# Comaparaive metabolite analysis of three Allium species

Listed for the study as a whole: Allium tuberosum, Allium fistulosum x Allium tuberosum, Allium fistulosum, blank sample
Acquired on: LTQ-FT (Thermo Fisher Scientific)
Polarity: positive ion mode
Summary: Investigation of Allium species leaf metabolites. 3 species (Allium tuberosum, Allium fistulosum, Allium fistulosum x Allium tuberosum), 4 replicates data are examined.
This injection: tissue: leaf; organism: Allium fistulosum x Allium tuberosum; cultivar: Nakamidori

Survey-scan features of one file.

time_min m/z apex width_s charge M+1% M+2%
0.23 235.183 3.7e4 6 - - -
0.23 814.974 1.7e4 7 - - -
0.25 547.937 1.9e4 26 - - -
0.28 376.038 1.2e5 25 - - -
0.28 540.614 1.1e5 6 - - -
0.28 267.951 9.4e4 16 - - -
0.28 811.381 6.6e4 28 - - -
0.28 541.283 6.0e4 6 - - -
0.28 313.992 3.9e4 9 - - -
0.28 548.271 3.4e4 7 - - -
0.28 534.938 3.2e4 12 - - -
0.28 829.373 2.5e4 12 1 73 -
0.28 810.295 2.4e4 10 - - -
0.28 821.986 2.1e4 19 - - -
0.28 810.320 2.0e4 14 - - -
0.28 811.890 1.9e4 28 - - -
0.28 819.918 1.8e4 12 - - -
0.28 540.940 1.8e4 7 - - -
0.32 626.347 2.5e4 13 - - -
0.37 540.605 3.6e4 6 - - -
0.37 313.992 3.2e4 7 - - -
0.37 415.198 2.7e4 20 - - -
0.37 415.450 2.5e4 20 - - -
0.37 811.343 2.2e4 16 - - -
0.37 820.155 1.9e4 17 - - -
0.37 811.941 1.8e4 19 - - -
0.37 480.985 1.5e4 86 - - -
0.40 820.003 1.9e4 10 - - -
0.42 810.475 1.8e4 25 - - -
0.54 309.005 6.4e4 7 - - -
0.57 267.951 5.3e4 10 - - -
0.76 378.038 8.5e4 6 - - -
0.76 819.001 4.8e4 6 - - -
0.76 265.956 3.5e4 12 - - -
0.76 1218.602 2.7e4 9 - - -
0.76 820.999 2.1e4 9 - - -
0.76 380.037 1.9e4 12 - - -
0.76 1115.095 1.8e4 13 - - -
0.84 376.039 9.2e4 22 - - -
0.84 265.954 8.1e4 26 - - -
0.84 267.951 7.0e4 42 - - -
0.84 811.389 3.8e4 26 - - -
0.84 1362.273 2.5e4 26 - - -
0.84 415.450 2.0e4 44 - - -
0.86 313.992 2.6e4 38 - - -
0.88 311.000 4.5e4 9 - - -
0.88 811.878 2.0e4 20 - - -
0.88 1147.082 1.7e4 7 - - -
0.88 817.975 1.6e4 14 - - -
1.05 814.973 1.6e4 29 - - -
1.08 376.040 8.4e4 10 - - -
1.08 236.185 4.1e4 10 - - -
1.17 265.955 4.6e4 10 - - -
1.25 380.032 2.7e4 6 - - -
1.29 265.954 7.5e4 13 - - -
1.34 312.999 2.2e4 15 - - -
1.34 313.992 2.0e4 6 - - -
1.37 307.997 3.7e4 25 - - -
1.47 309.005 6.9e4 14 - - -
1.47 265.955 6.3e4 13 - - -
1.47 821.409 1.6e4 52 1 52 -
1.56 540.605 1.6e4 13 - - -
1.59 541.283 1.8e4 22 - - -
1.78 821.400 2.0e4 33 - - -
1.85 376.040 9.5e4 7 - - -
1.85 310.002 4.5e4 6 - - -
1.88 811.377 4.4e4 15 - - -
1.88 1080.558 3.9e4 20 - - -
1.88 309.993 3.6e4 28 - - -
1.88 821.902 2.3e4 28 - - -
1.88 480.985 1.7e4 16 - - -
1.90 609.314 2.3e4 15 - - -
1.90 309.990 1.6e4 22 - - -
1.93 810.473 2.0e4 38 2 69 -
1.95 265.954 1.1e5 17 1 15 79
1.95 540.614 1.1e5 6 3 74 -
1.95 811.389 6.2e4 6 1 9 -
1.95 380.033 5.1e4 10 - - -
1.95 547.937 3.9e4 9 - - -
1.95 834.412 3.6e4 10 2 71 -
1.95 819.420 3.5e4 20 - - -
1.95 553.932 3.2e4 20 - - -
1.95 415.450 3.2e4 12 - - -
1.95 1102.670 3.1e4 17 - - -
1.95 811.457 2.6e4 14 - - -
1.95 571.330 2.4e4 14 - - -
1.95 811.943 2.2e4 9 - - -
1.95 1362.774 2.0e4 14 - - -
1.95 829.375 1.9e4 16 - - -
1.95 540.605 1.8e4 13 3 75 -
1.95 1115.024 1.8e4 7 - - -
1.95 1185.656 1.7e4 49 - - -
1.95 553.254 1.7e4 29 3 89 -
1.95 1104.711 1.7e4 12 - - -
1.95 1080.224 1.7e4 63 - - -
1.95 810.295 1.5e4 44 - - -
1.97 415.199 2.0e4 13 2 59 -
1.97 812.923 2.0e4 10 - - -
1.97 818.399 1.5e4 16 - - -
2.02 376.039 9.2e4 9 - - -
2.02 307.997 4.7e4 10 - - -
2.17 380.033 3.3e4 26 - - -
2.19 267.952 4.2e4 9 - - -
2.19 313.992 2.6e4 37 - - -
2.22 811.377 3.4e4 25 - - -
2.29 235.183 3.6e4 6 - - -
2.31 376.039 1.1e5 12 - - -
2.31 265.954 8.3e4 31 - - -
2.31 236.184 5.8e4 6 - - -
2.31 415.199 2.6e4 12 - - -
2.31 548.271 1.7e4 57 - - -
2.31 579.272 1.6e4 79 - - -
2.31 821.410 1.6e4 18 2 84 -
2.39 811.875 1.6e4 15 - - -
2.41 309.004 5.0e4 10 - - -
2.46 307.994 1.6e4 10 - - -
2.58 415.450 1.8e4 12 - - -
2.58 379.039 1.8e4 95 - - -
2.61 267.951 6.4e4 19 - - -
2.61 269.948 1.5e4 116 - - -
2.66 307.993 1.8e4 10 - - -
2.66 1141.664 1.6e4 25 - - -
2.73 265.954 6.4e4 10 - - -
2.73 380.033 3.2e4 28 - - -
2.75 309.993 2.9e4 15 - - -
2.80 376.039 8.7e4 16 - - -
2.83 265.954 6.0e4 12 - - -
2.83 313.992 2.2e4 19 - - -
2.87 309.990 1.7e4 7 - - -
2.90 811.382 4.4e4 45 - - -
2.92 818.968 1.5e4 16 - - -
2.95 265.954 5.4e4 16 - - -
3.00 309.005 6.1e4 9 - - -
3.00 267.951 4.8e4 10 - - -
3.02 816.972 2.1e4 34 - - -
3.07 309.991 1.7e4 19 - - -
3.09 415.449 1.8e4 7 - - -
3.12 376.039 8.8e4 19 - - -
3.12 378.037 6.2e4 10 - - -
3.12 312.999 2.9e4 17 - - -
3.12 311.991 2.1e4 20 - - -
3.14 265.954 7.6e4 23 - - -
3.14 309.994 3.9e4 25 - - -
3.26 313.992 2.6e4 16 - - -
3.26 541.283 2.0e4 48 - - -
3.26 821.400 1.9e4 7 - - -
3.26 553.254 1.8e4 43 3 81 -
3.29 267.951 4.9e4 20 - - -
3.39 378.037 5.4e4 9 - - -
3.48 376.039 7.8e4 15 - - -
3.48 267.951 4.7e4 13 - - -
3.48 312.999 2.2e4 19 - - -
3.61 265.955 4.2e4 9 - - -
3.61 814.973 2.1e4 37 - - -
3.71 265.954 9.7e4 13 1 9 96
3.73 553.597 1.2e5 9 - - -
3.73 376.039 1.1e5 16 - - -
3.73 540.614 1.1e5 6 3 96 -
3.73 810.343 1.1e5 6 1 23 -
3.73 309.004 1.0e5 5 - - -
3.73 378.036 9.7e4 74 - - -
3.73 570.327 8.1e4 6 - - -
3.73 236.184 5.8e4 9 - - -
3.73 830.395 5.2e4 161 - - -
3.73 1360.766 5.2e4 8 2 94 -
3.73 380.033 5.2e4 27 - - -
3.73 1116.062 5.1e4 6 - - -
3.73 609.314 4.7e4 4 1 26 -
3.73 625.277 4.7e4 6 - - -
3.73 1118.729 4.3e4 6 1 64 -
3.73 812.921 3.7e4 6 - - -
3.73 819.419 3.4e4 35 - - -
3.73 547.937 3.4e4 6 - - -
3.73 553.932 3.3e4 8 - - -
3.73 1362.273 3.2e4 11 - - -
3.73 415.450 2.6e4 6 - - -
3.73 480.984 2.6e4 6 - - -
3.73 1102.669 2.6e4 55 - - -
3.73 553.254 2.5e4 9 - - -
3.73 810.795 2.3e4 9 - - -
3.73 415.199 2.3e4 14 - - -
3.73 570.819 2.1e4 8 - - -
3.73 478.988 2.1e4 8 - - -
3.73 820.155 2.1e4 7 - - -
3.73 829.374 2.0e4 20 1 37 -
3.73 862.962 1.9e4 10 - - -
3.73 1124.652 1.8e4 36 - - -
3.73 811.888 1.8e4 41 - - -
3.73 811.876 1.8e4 13 - - -
3.73 817.006 1.6e4 25 - - -
3.73 821.400 1.5e4 15 1 80 -
3.78 610.276 1.0e5 29 - - -
3.83 311.002 6.4e4 6 - - -
3.93 265.954 6.5e4 14 - - -
3.98 814.974 1.9e4 29 - - -
4.01 309.004 6.2e4 18 - - -
4.01 811.388 3.2e4 15 - - -
4.06 267.951 5.3e4 12 - - -
4.16 376.040 8.0e4 9 1 12 -
4.16 311.001 7.2e4 27 - - -
